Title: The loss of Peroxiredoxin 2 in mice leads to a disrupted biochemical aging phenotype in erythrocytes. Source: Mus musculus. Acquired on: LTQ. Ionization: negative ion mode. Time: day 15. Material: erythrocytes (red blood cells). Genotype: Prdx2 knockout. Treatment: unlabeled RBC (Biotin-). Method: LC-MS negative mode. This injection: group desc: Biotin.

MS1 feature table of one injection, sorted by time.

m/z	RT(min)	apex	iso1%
295.3	1.29	1.4e3	-
458.5	1.30	1.3e3	-
696.3	1.30	1.0e3	-
274.2	1.33	1.0e4	25
236.1	1.34	3.4e3	-
682.1	1.34	3.5e3	-
350.2	1.34	2.2e3	-
224.1	1.36	2.0e3	-
246.8	1.36	1.5e3	-
329.7	1.36	1.1e3	-
278.0	1.37	5.9e3	-
309.2	1.37	1.8e3	-
304.7	1.38	7.6e3	-
286.6	1.38	4.9e3	18
289.1	1.38	3.6e3	14
306.0	1.38	2.9e3	-
326.8	1.38	2.0e3	-
285.5	1.38	1.7e3	-
174.1	1.38	1.4e3	-
412.1	1.38	1.4e3	-
342.7	1.38	1.2e3	-
327.9	1.38	1.1e3	-
279.2	1.39	7.0e3	24
222.9	1.39	5.9e3	-
466.0	1.39	4.4e3	27
377.0	1.39	3.8e3	-
461.9	1.39	1.7e3	-
302.8	1.39	1.5e3	-
402.3	1.40	2.5e3	32
351.3	1.40	1.6e3	-
392.9	1.40	1.3e3	-
256.2	1.40	5.6e3	-
266.5	1.40	4.4e3	-
160.2	1.40	1.7e3	-
274.3	1.40	1.4e3	-
352.0	1.40	1.2e3	34
404.9	1.40	1.1e3	43
130.2	1.41	1.3e4	-
194.2	1.41	9.7e3	-
267.2	1.41	4.8e3	-
222.2	1.41	2.6e3	-
346.1	1.41	2.3e3	34
375.1	1.41	2.0e3	37
670.0	1.41	1.8e3	-
305.2	1.41	1.7e3	-
331.8	1.41	1.0e3	-
178.2	1.42	3.3e3	-
407.0	1.42	2.6e3	-
270.2	1.42	2.3e3	-
261.1	1.44	1.7e3	-
207.0	1.45	4.4e3	25
377.0	1.46	8.5e3	18
224.1	1.46	4.9e3	-
238.1	1.47	2.1e3	-
242.2	1.47	1.5e3	-
328.3	1.48	1.1e3	-
259.1	1.49	2.1e3	-
480.1	1.50	3.6e3	22
228.1	1.52	4.7e3	-
302.1	1.52	4.2e3	26
244.0	1.52	1.3e3	-
293.1	1.52	1.3e3	-
267.1	1.53	6.5e3	16
378.2	1.53	1.9e3	-
204.2	1.53	1.5e3	-
548.2	1.53	1.3e3	-
363.1	1.54	4.6e3	-
237.1	1.54	2.0e3	-
242.1	1.54	1.8e3	-
298.6	1.55	1.3e3	-
259.1	1.56	5.3e3	24
707.1	1.56	1.4e3	-
353.2	1.57	1.5e3	30
344.4	1.57	1.2e3	-
301.0	1.58	1.4e3	-
311.2	1.58	1.1e3	-
226.2	1.59	1.4e3	-
212.2	1.59	2.7e3	-
266.4	1.59	1.5e3	-
244.4	1.60	2.1e3	-
417.0	1.61	1.9e3	37
110.3	1.62	1.8e3	-
295.2	1.62	1.1e3	-
500.1	1.63	1.2e3	-
420.1	1.64	1.6e3	26
299.4	1.64	1.1e3	-
299.1	1.65	1.2e3	-
280.5	1.65	1.0e3	-
182.3	1.66	4.7e3	-
356.0	1.66	2.4e3	24
236.1	1.66	2.3e3	-
358.0	1.66	1.1e3	-
190.1	1.67	5.6e3	-
398.3	1.68	2.5e3	16
380.9	1.68	1.3e3	-
246.9	1.68	1.7e3	-
338.4	1.68	1.1e3	-
251.1	1.70	4.1e3	-
500.1	1.70	1.4e3	32
328.6	1.71	1.6e3	-
